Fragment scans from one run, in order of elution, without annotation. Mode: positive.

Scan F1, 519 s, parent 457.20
165.0746 4
166.2099 4
188.1067 20
214.0994 4
263.2539 4
272.1626 5
397.2114 100
439.2168 14
452.8976 4

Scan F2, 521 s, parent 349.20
167.2009 6
241.8767 6
242.1124 6
244.3017 6
258.8948 5
263.0815 16
276.1003 6
317.1283 100
323.6592 7

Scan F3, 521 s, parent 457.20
188.1078 13
190.2066 3
224.8762 3
397.2118 100
439.2193 11

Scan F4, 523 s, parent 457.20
188.1068 12
200.1117 4
201.0156 3
259.0024 4
269.9547 3
324.6903 4
341.3954 3
397.2118 100
408.2325 4
439.2200 10

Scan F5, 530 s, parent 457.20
159.0696 4
188.1064 22
193.0336 4
233.2350 4
287.3036 4
336.2275 4
357.0276 5
397.2119 100
439.2190 11

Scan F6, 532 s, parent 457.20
188.1066 16
311.1259 6
321.2102 3
337.2731 7
351.1794 3
359.2537 8
365.1852 4
397.2120 100
429.2151 4
439.2225 15

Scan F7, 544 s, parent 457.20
188.1070 18
397.2119 100
439.2220 10

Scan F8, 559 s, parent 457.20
188.1069 16
211.0944 3
397.2118 100
439.2255 13

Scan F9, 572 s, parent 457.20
187.1902 3
188.1064 18
235.1137 3
369.0154 4
397.2119 100
401.4036 3
439.2194 11

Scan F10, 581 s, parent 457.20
188.1072 16
293.7911 4
318.0307 5
353.7389 3
360.9573 3
368.1954 3
397.2118 100
425.3639 3
439.2193 11
440.8329 4

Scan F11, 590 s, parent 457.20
187.9808 4
188.1068 15
219.1683 3
249.2035 3
300.2908 3
365.3623 3
370.0862 3
397.2116 100
439.2202 13

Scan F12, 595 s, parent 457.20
184.0208 4
188.1080 14
270.2472 4
289.7227 4
301.8868 6
312.1308 4
333.9613 4
338.6957 4
397.2114 100
439.2188 13

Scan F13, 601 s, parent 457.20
148.1111 4
164.0694 4
165.2106 4
188.1077 13
211.7954 4
318.8829 4
373.0372 4
397.2116 100
439.2187 14
442.7966 4

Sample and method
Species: Catharanthus roseus
Instrument: LTQ Orbitrap Elite
This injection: material: petal; method: positive mode, targeted MS/MS precursors 335, 337, 349, 457; extract: methanol crude extract
Dataset: Vinca alkaloid analysis of the petal of Catharanthus roseus by LC-ESI-Orbitrap
